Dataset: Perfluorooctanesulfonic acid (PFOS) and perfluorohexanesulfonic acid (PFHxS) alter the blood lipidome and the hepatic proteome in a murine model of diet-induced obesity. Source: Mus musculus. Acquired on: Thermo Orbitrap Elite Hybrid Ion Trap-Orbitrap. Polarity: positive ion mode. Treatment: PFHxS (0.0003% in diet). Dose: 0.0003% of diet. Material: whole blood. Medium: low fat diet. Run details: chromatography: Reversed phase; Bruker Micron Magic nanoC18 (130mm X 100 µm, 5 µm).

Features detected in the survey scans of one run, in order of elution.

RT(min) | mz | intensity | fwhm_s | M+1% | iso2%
52.49 | 630.552 | 1.5e3 | 55 | - | -
52.49 | 395.352 | 1.4e3 | 56 | - | -
52.49 | 794.624 | 1.4e3 | 80 | - | -
52.56 | 605.549 | 1.1e4 | 94 | 41 | -
52.56 | 603.533 | 6.9e3 | 102 | 51 | -
52.56 | 516.305 | 3.3e3 | 73 | - | -
52.56 | 830.551 | 3.3e3 | 165 | - | -
52.56 | 798.562 | 3.2e3 | 167 | - | -
52.56 | 439.341 | 1.6e3 | 89 | - | -
52.56 | 457.232 | 1.5e3 | 47 | - | -
52.56 | 552.506 | 1.3e3 | 60 | - | -
52.56 | 846.546 | 1.3e3 | 114 | - | -
52.63 | 577.518 | 1.3e4 | 98 | 40 | -
52.63 | 559.118 | 1.1e4 | 21 | 49 | 33
52.63 | 411.081 | 7.4e3 | 21 | - | -
52.63 | 391.091 | 5.5e3 | 17 | 78 | -
52.63 | 413.077 | 3.9e3 | 62 | - | -
52.63 | 415.254 | 1.8e3 | 94 | - | -
52.70 | 371.264 | 1.2e4 | 32 | 30 | -
52.70 | 464.314 | 1.1e4 | 51 | 25 | -
52.70 | 353.040 | 6.1e3 | 30 | - | -
52.70 | 532.375 | 5.2e3 | 47 | - | -
52.70 | 464.350 | 5.0e3 | 47 | - | -
52.70 | 524.370 | 4.4e3 | 96 | - | -
52.70 | 482.324 | 4.2e3 | 98 | - | -
52.70 | 529.072 | 3.6e3 | 41 | - | -
52.70 | 575.502 | 2.8e3 | 110 | 45 | -
52.70 | 450.298 | 2.8e3 | 43 | - | -
52.70 | 485.046 | 2.5e3 | 33 | - | -
52.70 | 530.360 | 2.5e3 | 41 | - | -
52.70 | 418.053 | 2.5e3 | 41 | 65 | -
52.70 | 843.152 | 1.9e3 | 67 | - | -
52.70 | 371.227 | 1.9e3 | 80 | - | -
52.70 | 428.074 | 1.7e3 | 32 | - | -
52.70 | 367.270 | 1.6e3 | 30 | - | -
52.77 | 399.770 | 8.1e3 | 41 | 51 | -
52.77 | 365.146 | 7.7e3 | 34 | 20 | -
52.77 | 657.366 | 3.9e3 | 80 | - | -
52.77 | 412.778 | 3.2e3 | 30 | - | -
52.77 | 419.256 | 3.1e3 | 41 | - | -
52.77 | 844.534 | 2.9e3 | 41 | 55 | -
52.77 | 391.064 | 2.7e3 | 41 | 53 | -
52.77 | 375.199 | 2.6e3 | 70 | - | -
52.77 | 411.027 | 2.6e3 | 38 | - | -
52.77 | 443.253 | 2.5e3 | 61 | - | -
52.77 | 397.172 | 2.4e3 | 38 | - | -
52.77 | 362.259 | 2.4e3 | 38 | - | -
52.77 | 492.345 | 2.3e3 | 41 | - | -
52.77 | 367.194 | 2.0e3 | 25 | - | -
52.77 | 779.368 | 1.7e3 | 30 | - | -
52.77 | 383.211 | 1.7e3 | 20 | - | -
52.77 | 547.117 | 1.6e3 | 37 | - | -
52.77 | 548.117 | 1.4e3 | 29 | - | -
52.85 | 351.130 | 1.0e4 | 41 | 16 | -
52.85 | 437.235 | 8.6e3 | 64 | 19 | -
52.85 | 393.209 | 8.1e3 | 59 | 15 | -
52.85 | 481.262 | 5.6e3 | 60 | - | -
52.85 | 379.161 | 5.3e3 | 41 | - | -
52.85 | 369.141 | 4.5e3 | 41 | - | -
52.85 | 569.314 | 4.3e3 | 72 | - | -
52.85 | 459.218 | 4.2e3 | 38 | - | -
52.85 | 390.075 | 3.7e3 | 41 | 57 | -
52.85 | 392.157 | 2.1e3 | 37 | - | -
52.85 | 477.229 | 2.0e3 | 37 | - | -
52.85 | 419.225 | 1.9e3 | 75 | - | -
52.85 | 649.114 | 1.8e3 | 34 | - | -
52.85 | 559.064 | 1.8e3 | 41 | - | -
52.85 | 463.251 | 1.7e3 | 55 | - | -
52.85 | 507.277 | 1.5e3 | 37 | - | -
52.85 | 359.240 | 1.5e3 | 56 | - | -
52.85 | 872.563 | 1.4e3 | 135 | - | -
52.92 | 389.251 | 1.8e3 | 53 | - | -
52.92 | 533.379 | 1.6e3 | 37 | - | -
52.92 | 580.360 | 1.4e3 | 70 | - | -
52.92 | 461.264 | 1.2e3 | 43 | - | -
52.97 | 377.091 | 1.3e4 | 76 | 14 | -
52.97 | 383.156 | 3.1e3 | 43 | - | -
52.97 | 433.048 | 2.7e3 | 37 | - | -
52.97 | 858.584 | 2.4e3 | 141 | - | -
52.97 | 685.563 | 1.8e3 | 101 | - | -
52.97 | 457.203 | 1.7e3 | 37 | - | -
52.97 | 490.329 | 1.6e3 | 37 | - | -
52.97 | 784.491 | 1.6e3 | 44 | - | -
52.97 | 614.343 | 1.3e3 | 47 | - | -
53.04 | 507.122 | 5.6e3 | 44 | 23 | -
53.04 | 414.270 | 4.8e3 | 65 | - | -
53.04 | 425.288 | 4.0e3 | 74 | - | -
53.04 | 394.301 | 3.0e3 | 37 | - | -
53.04 | 666.397 | 2.2e3 | 82 | - | -
53.04 | 622.407 | 1.8e3 | 121 | - | -
53.04 | 725.479 | 1.7e3 | 37 | - | -
53.04 | 459.280 | 1.5e3 | 91 | - | -
53.04 | 792.244 | 1.3e3 | 14 | - | -
53.06 | 745.419 | 4.2e3 | 72 | 50 | -
53.06 | 789.444 | 3.8e3 | 77 | - | -
53.06 | 632.392 | 3.0e3 | 59 | - | -
53.06 | 833.470 | 2.4e3 | 77 | - | -
53.06 | 877.496 | 2.3e3 | 78 | - | -
53.06 | 613.181 | 1.8e3 | 59 | - | -
53.06 | 503.306 | 1.8e3 | 90 | - | -
53.06 | 615.139 | 1.7e3 | 24 | - | -
53.06 | 797.551 | 1.6e3 | 38 | - | -
53.06 | 690.396 | 1.4e3 | 14 | - | -
53.08 | 542.321 | 6.8e3 | 93 | 29 | -
53.08 | 762.218 | 4.7e3 | 59 | 32 | -
53.08 | 686.200 | 2.4e3 | 59 | - | -
53.08 | 570.318 | 1.4e3 | 34 | - | -
53.08 | 566.071 | 1.4e3 | 21 | - | -
53.08 | 633.150 | 1.3e3 | 21 | - | -
53.08 | 857.572 | 1.3e3 | 25 | - | -
53.08 | 601.517 | 1.2e3 | 102 | - | -
53.11 | 434.157 | 3.4e3 | 97 | - | -
53.11 | 547.332 | 3.0e3 | 99 | - | -
53.11 | 483.248 | 2.9e3 | 92 | - | -
53.11 | 618.376 | 1.9e3 | 88 | - | -
53.11 | 387.193 | 1.8e3 | 113 | - | -
53.11 | 831.555 | 1.6e3 | 121 | - | -
53.11 | 668.414 | 1.5e3 | 64 | - | -
53.11 | 482.266 | 1.4e3 | 30 | - | -
53.11 | 916.568 | 1.3e3 | 32 | - | -
53.11 | 674.438 | 1.3e3 | 98 | - | -
53.11 | 842.153 | 1.3e3 | 28 | - | -
53.13 | 525.287 | 4.2e3 | 59 | - | -
53.13 | 772.548 | 2.0e3 | 129 | - | -
53.13 | 722.424 | 1.6e3 | 89 | - | -
53.13 | 709.165 | 1.6e3 | 19 | - | -
53.13 | 522.346 | 1.6e3 | 24 | - | -
53.13 | 790.447 | 1.6e3 | 31 | - | -
53.13 | 658.370 | 1.5e3 | 56 | - | -
53.13 | 712.563 | 1.5e3 | 87 | - | -
53.13 | 824.577 | 1.3e3 | 24 | - | -
53.18 | 684.203 | 7.4e3 | 64 | 55 | -
53.18 | 528.344 | 5.1e3 | 27 | - | -
53.18 | 613.340 | 4.2e3 | 63 | - | -
53.18 | 591.068 | 2.8e3 | 36 | - | -
53.18 | 921.522 | 2.0e3 | 70 | - | -
53.18 | 592.362 | 1.7e3 | 65 | - | -
53.18 | 740.464 | 1.6e3 | 43 | - | -
53.18 | 823.587 | 1.5e3 | 131 | - | -
53.18 | 828.516 | 1.5e3 | 33 | - | -
53.18 | 960.594 | 1.3e3 | 26 | - | -
53.18 | 855.555 | 1.2e3 | 16 | - | -
53.18 | 707.542 | 1.1e3 | 28 | - | -
53.18 | 638.093 | 1.1e3 | 53 | - | -
53.25 | 611.184 | 6.9e3 | 64 | - | -
53.25 | 612.181 | 4.8e3 | 65 | - | -
53.25 | 546.355 | 4.1e3 | 56 | 35 | -
53.25 | 701.393 | 3.8e3 | 76 | 54 | -
53.25 | 622.370 | 2.8e3 | 91 | - | -
53.25 | 652.382 | 2.2e3 | 91 | - | -
53.25 | 594.375 | 2.1e3 | 115 | - | -
53.25 | 907.259 | 1.7e3 | 52 | - | -
53.25 | 620.392 | 1.7e3 | 36 | - | -
53.25 | 581.284 | 1.6e3 | 40 | - | -
53.25 | 667.403 | 1.6e3 | 52 | - | -
53.25 | 529.322 | 1.5e3 | 25 | - | -
53.25 | 617.374 | 1.4e3 | 39 | - | -
53.25 | 739.650 | 1.1e3 | 25 | - | -
53.27 | 912.523 | 5.2e3 | 66 | 50 | -
53.27 | 418.880 | 4.6e3 | 16 | - | -
53.27 | 861.527 | 2.8e3 | 25 | - | -
53.27 | 636.387 | 2.5e3 | 102 | - | -
53.27 | 560.871 | 1.8e3 | 24 | - | -
53.27 | 672.279 | 1.5e3 | 35 | - | -
53.27 | 625.086 | 1.5e3 | 22 | - | -
53.27 | 860.601 | 1.2e3 | 31 | - | -
53.33 | 943.567 | 6.0e3 | 59 | 51 | -
53.33 | 911.144 | 3.4e3 | 69 | 83 | 60
53.33 | 597.059 | 2.6e3 | 59 | - | -
53.33 | 732.445 | 1.9e3 | 38 | - | -
53.33 | 788.985 | 1.2e3 | 19 | - | -
53.33 | 772.513 | 1.2e3 | 43 | - | -
53.37 | 670.406 | 3.0e3 | 56 | - | -
53.37 | 1076.649 | 2.2e3 | 59 | - | -
53.37 | 834.583 | 1.9e3 | 140 | - | -
53.37 | 688.420 | 1.9e3 | 15 | - | -
53.37 | 891.231 | 1.8e3 | 56 | - | -
53.37 | 696.755 | 1.7e3 | 48 | - | -
53.37 | 604.367 | 1.7e3 | 38 | - | -
53.37 | 623.375 | 1.6e3 | 36 | - | -
53.37 | 1120.676 | 1.6e3 | 55 | - | -
53.37 | 809.490 | 1.5e3 | 42 | - | -
53.37 | 838.216 | 1.3e3 | 49 | 132 | -
53.37 | 1114.288 | 1.3e3 | 59 | - | -
53.37 | 708.409 | 1.2e3 | 20 | - | -
53.37 | 920.549 | 1.2e3 | 41 | - | -
53.41 | 925.270 | 2.8e3 | 72 | - | -
53.41 | 853.248 | 1.9e3 | 54 | - | -
53.41 | 785.475 | 1.8e3 | 56 | - | -
53.41 | 705.427 | 1.6e3 | 53 | - | -
53.41 | 747.190 | 1.4e3 | 31 | - | -
53.41 | 816.539 | 1.1e3 | 44 | - | -
53.46 | 723.437 | 7.6e3 | 65 | 52 | 23
53.46 | 679.411 | 6.2e3 | 53 | 57 | -
53.46 | 736.947 | 3.5e3 | 45 | 49 | -
53.46 | 822.584 | 3.0e3 | 122 | - | -
53.46 | 750.458 | 2.4e3 | 43 | - | -
53.46 | 837.548 | 2.0e3 | 45 | - | -
53.46 | 1111.288 | 1.9e3 | 48 | - | -
53.46 | 743.452 | 1.7e3 | 34 | - | -
53.46 | 913.051 | 1.6e3 | 54 | 85 | -
53.46 | 843.508 | 1.5e3 | 34 | - | -
53.46 | 837.505 | 1.4e3 | 48 | - | -
53.46 | 858.184 | 1.2e3 | 31 | - | -
53.46 | 762.456 | 1.2e3 | 25 | - | -
53.46 | 805.491 | 1.2e3 | 19 | - | -
53.46 | 626.882 | 1.2e3 | 42 | - | -
53.46 | 957.581 | 1.1e3 | 50 | - | -
53.46 | 720.937 | 1.1e3 | 15 | - | -
53.46 | 530.138 | 9.8e2 | 21 | - | -
53.46 | 367.992 | 9.3e2 | 17 | - | -
53.52 | 393.086 | 1.1e4 | 20 | 15 | -
53.52 | 471.131 | 9.0e3 | 20 | 20 | -
53.52 | 855.514 | 8.5e3 | 64 | 45 | 21
53.52 | 767.464 | 8.3e3 | 53 | 51 | 20
53.52 | 811.489 | 8.2e3 | 56 | 49 | 21
53.52 | 899.541 | 6.5e3 | 53 | 43 | -
53.52 | 987.593 | 5.7e3 | 48 | 50 | 19
53.52 | 1031.619 | 5.2e3 | 48 | 46 | -
53.52 | 635.385 | 4.9e3 | 76 | - | -
53.52 | 591.358 | 4.0e3 | 88 | - | -
53.52 | 1075.645 | 3.9e3 | 46 | - | -
53.52 | 802.484 | 3.9e3 | 54 | - | -
53.52 | 449.149 | 2.5e3 | 25 | - | -
53.52 | 748.442 | 2.4e3 | 21 | 70 | -
53.52 | 1163.698 | 2.2e3 | 48 | 64 | -
53.52 | 732.194 | 2.1e3 | 27 | - | -
53.52 | 706.430 | 2.0e3 | 58 | - | -
53.52 | 794.483 | 2.0e3 | 48 | - | -
53.52 | 687.183 | 2.0e3 | 51 | - | -
53.52 | 814.158 | 1.8e3 | 37 | 88 | -
53.52 | 765.213 | 1.7e3 | 33 | - | -
53.52 | 770.802 | 1.6e3 | 37 | - | -
53.52 | 624.387 | 1.6e3 | 45 | - | -
53.52 | 804.263 | 1.5e3 | 41 | - | -
53.52 | 601.089 | 1.5e3 | 17 | - | -
53.52 | 838.509 | 1.5e3 | 45 | - | -
53.52 | 754.207 | 1.5e3 | 57 | - | -
53.52 | 853.517 | 1.4e3 | 39 | - | -
53.52 | 699.425 | 1.4e3 | 42 | - | -
53.52 | 677.413 | 1.4e3 | 38 | - | -
53.52 | 798.232 | 1.4e3 | 23 | - | -
53.52 | 447.100 | 1.4e3 | 43 | - | -
53.52 | 904.553 | 1.2e3 | 54 | - | -
53.52 | 671.409 | 1.2e3 | 41 | - | -
53.52 | 718.539 | 1.1e3 | 17 | - | -
53.56 | 851.251 | 3.7e3 | 62 | 86 | -
53.56 | 1119.672 | 3.2e3 | 45 | - | -
53.56 | 714.934 | 2.8e3 | 45 | 50 | -
53.56 | 692.921 | 2.6e3 | 34 | 47 | -
53.56 | 799.817 | 2.6e3 | 33 | - | -
53.56 | 770.132 | 2.3e3 | 35 | - | -
53.56 | 784.807 | 2.2e3 | 37 | 104 | -
53.56 | 820.498 | 1.9e3 | 41 | - | -
53.56 | 755.457 | 1.9e3 | 45 | 124 | -
53.56 | 1041.267 | 1.9e3 | 51 | - | -
53.56 | 828.833 | 1.6e3 | 45 | 126 | -
53.56 | 741.451 | 1.5e3 | 46 | - | -
53.62 | 1072.307 | 7.4e3 | 66 | - | -
53.62 | 824.497 | 3.5e3 | 52 | - | -
53.62 | 837.218 | 2.6e3 | 65 | - | -
53.62 | 1147.326 | 2.5e3 | 66 | 102 | -
53.62 | 765.466 | 2.4e3 | 43 | - | -
53.62 | 861.528 | 2.1e3 | 17 | - | -
53.62 | 963.251 | 2.1e3 | 66 | 82 | 82
53.62 | 711.430 | 1.9e3 | 34 | - | -
53.62 | 626.379 | 1.8e3 | 42 | - | -
53.62 | 1207.724 | 1.7e3 | 37 | - | -
53.62 | 878.537 | 1.5e3 | 41 | - | -
53.62 | 801.987 | 1.5e3 | 24 | - | -
53.62 | 820.247 | 1.4e3 | 31 | - | -
53.62 | 1001.288 | 1.2e3 | 47 | - | -
53.62 | 902.210 | 1.2e3 | 18 | 143 | -
53.62 | 1185.308 | 1.2e3 | 35 | - | -
53.62 | 722.945 | 1.0e3 | 16 | - | -
53.66 | 998.288 | 2.4e3 | 69 | - | -
53.66 | 926.268 | 2.0e3 | 64 | - | -
53.66 | 836.199 | 1.9e3 | 59 | - | -
53.66 | 817.211 | 1.6e3 | 48 | - | -
53.66 | 787.226 | 1.6e3 | 36 | - | -
53.66 | 651.145 | 1.5e3 | 64 | - | -
53.66 | 670.908 | 1.5e3 | 42 | - | -
53.66 | 809.239 | 1.4e3 | 21 | - | -
53.66 | 979.090 | 1.3e3 | 31 | - | -
53.66 | 753.956 | 1.2e3 | 27 | 147 | -
53.66 | 926.562 | 1.2e3 | 15 | - | -
53.66 | 876.596 | 1.1e3 | 48 | - | -
53.68 | 736.445 | 4.0e3 | 37 | - | -
53.68 | 692.419 | 3.1e3 | 46 | 39 | -
53.68 | 868.523 | 2.7e3 | 49 | - | -
53.68 | 770.468 | 2.5e3 | 48 | - | -
53.68 | 610.371 | 2.4e3 | 110 | - | -
53.68 | 890.536 | 2.4e3 | 57 | 56 | -
53.68 | 648.392 | 2.0e3 | 76 | 80 | -
53.68 | 697.089 | 1.9e3 | 34 | - | -
53.68 | 787.476 | 1.9e3 | 34 | - | -
53.68 | 1112.289 | 1.9e3 | 63 | 97 | -
53.68 | 858.518 | 1.9e3 | 34 | - | -
53.68 | 816.037 | 1.8e3 | 37 | - | -
53.68 | 726.106 | 1.8e3 | 34 | 137 | -
53.68 | 901.548 | 1.6e3 | 24 | - | -
53.68 | 793.478 | 1.6e3 | 43 | - | -
53.68 | 682.080 | 1.4e3 | 22 | 100 | -
53.68 | 860.528 | 1.4e3 | 25 | - | -
53.68 | 694.429 | 1.4e3 | 34 | - | -
53.68 | 805.241 | 1.4e3 | 14 | - | -
53.68 | 858.853 | 1.4e3 | 32 | - | -
53.68 | 771.511 | 1.4e3 | 43 | - | -
53.68 | 653.124 | 1.3e3 | 64 | - | -
53.68 | 824.000 | 1.2e3 | 13 | - | -
53.68 | 873.529 | 1.1e3 | 35 | - | -
53.68 | 431.068 | 1.0e3 | 14 | - | -
53.68 | 710.181 | 8.9e2 | 18 | - | -
53.72 | 780.471 | 4.5e3 | 46 | - | -
53.72 | 714.432 | 4.1e3 | 40 | - | -
53.72 | 924.269 | 3.3e3 | 65 | - | -
53.72 | 824.999 | 3.2e3 | 45 | 62 | -
53.72 | 740.782 | 2.1e3 | 51 | - | -
53.72 | 735.447 | 1.6e3 | 12 | - | -
53.72 | 661.401 | 1.5e3 | 26 | - | -
53.72 | 834.509 | 1.4e3 | 27 | - | -
53.72 | 702.214 | 1.3e3 | 54 | - | -
53.72 | 925.558 | 1.1e3 | 10 | - | -
53.72 | 872.860 | 9.8e2 | 17 | 164 | -
53.72 | 881.531 | 9.7e2 | 44 | - | -
53.72 | 803.243 | 8.7e2 | 15 | - | -
53.76 | 758.459 | 4.0e3 | 46 | 81 | -
53.76 | 782.226 | 3.9e3 | 54 | - | -
53.76 | 999.289 | 2.1e3 | 66 | - | -
53.76 | 843.843 | 1.8e3 | 39 | - | -
53.76 | 711.765 | 1.7e3 | 35 | - | -
53.76 | 1221.345 | 1.4e3 | 56 | - | -
53.76 | 922.562 | 1.1e3 | 34 | - | -
53.76 | 1223.345 | 1.0e3 | 37 | - | -
53.76 | 887.537 | 1.0e3 | 24 | - | -
53.78 | 1073.307 | 7.2e3 | 68 | - | -
53.78 | 850.251 | 4.7e3 | 66 | - | -
53.78 | 846.510 | 3.8e3 | 57 | 78 | -
53.78 | 802.986 | 3.4e3 | 37 | - | -
53.78 | 1076.304 | 2.4e3 | 69 | 46 | -
53.78 | 799.482 | 2.3e3 | 34 | - | -
53.78 | 956.576 | 1.9e3 | 33 | - | -
53.78 | 869.527 | 1.8e3 | 31 | - | -
53.78 | 721.439 | 1.7e3 | 34 | - | -
53.78 | 815.537 | 1.5e3 | 27 | - | -
53.78 | 837.199 | 1.5e3 | 60 | 69 | -
53.78 | 978.589 | 1.3e3 | 42 | 64 | -
53.78 | 766.972 | 1.3e3 | 16 | - | -
53.78 | 772.013 | 1.2e3 | 19 | - | -
53.78 | 946.237 | 1.1e3 | 9 | 138 | -
53.78 | 908.238 | 1.1e3 | 29 | - | -
53.78 | 927.269 | 1.0e3 | 32 | - | -
53.78 | 1022.616 | 9.9e2 | 26 | 98 | -
53.78 | 849.518 | 8.0e2 | 13 | - | -
53.81 | 1149.325 | 1.9e3 | 54 | 61 | -
53.81 | 798.483 | 1.7e3 | 13 | - | -
53.81 | 831.503 | 1.6e3 | 18 | - | -
53.81 | 917.220 | 1.0e3 | 21 | 98 | -
53.81 | 892.231 | 8.7e2 | 10 | - | -
53.83 | 1000.287 | 1.8e3 | 51 | - | -
53.83 | 838.051 | 1.5e3 | 49 | - | -
53.83 | 844.178 | 1.3e3 | 33 | - | -
53.86 | 1222.344 | 1.4e3 | 57 | - | -
53.91 | 1146.325 | 2.6e3 | 65 | - | -
53.91 | 869.025 | 2.5e3 | 47 | - | -
53.91 | 934.563 | 1.7e3 | 45 | 86 | -
53.91 | 882.536 | 1.5e3 | 42 | - | -
53.91 | 688.181 | 1.1e3 | 29 | - | -
53.91 | 810.997 | 1.1e3 | 17 | - | -
53.91 | 356.073 | 1.0e3 | 23 | - | -
53.91 | 1187.308 | 1.0e3 | 43 | - | -
53.91 | 902.879 | 8.8e2 | 24 | - | -
53.91 | 856.207 | 7.1e2 | 24 | - | -
53.91 | 1042.268 | 6.9e2 | 24 | - | -
53.91 | 704.211 | 6.8e2 | 18 | - | -
53.91 | 367.992 | 5.8e2 | 26 | - | -
53.94 | 759.462 | 2.0e3 | 42 | - | -
53.94 | 912.551 | 1.9e3 | 47 | - | -
53.94 | 957.078 | 1.7e3 | 21 | - | -
53.94 | 1045.130 | 1.1e3 | 24 | - | -
53.94 | 890.574 | 9.5e2 | 18 | - | -
53.94 | 932.229 | 9.3e2 | 17 | - | -
53.94 | 703.214 | 7.8e2 | 27 | - | -
53.94 | 581.103 | 7.4e2 | 24 | - | -
53.94 | 624.387 | 7.3e2 | 23 | - | -
53.94 | 818.212 | 7.0e2 | 27 | - | -
53.94 | 765.177 | 6.4e2 | 18 | - | -
53.94 | 812.542 | 6.3e2 | 13 | - | -
53.97 | 891.038 | 2.1e3 | 58 | - | -
53.97 | 888.204 | 1.2e3 | 16 | - | -
53.97 | 596.356 | 9.7e2 | 41 | - | -
53.97 | 617.374 | 7.9e2 | 20 | - | -
53.97 | 745.459 | 7.9e2 | 14 | - | -
53.97 | 1164.704 | 6.7e2 | 23 | - | -
54.02 | 1067.144 | 7.5e2 | 33 | - | -
54.02 | 767.002 | 6.4e2 | 13 | - | -
54.02 | 828.539 | 6.0e2 | 18 | - | -
54.04 | 648.279 | 5.1e2 | 26 | - | -
54.07 | 431.068 | 7.6e2 | 31 | - | -
54.07 | 1045.634 | 7.2e2 | 17 | - | -
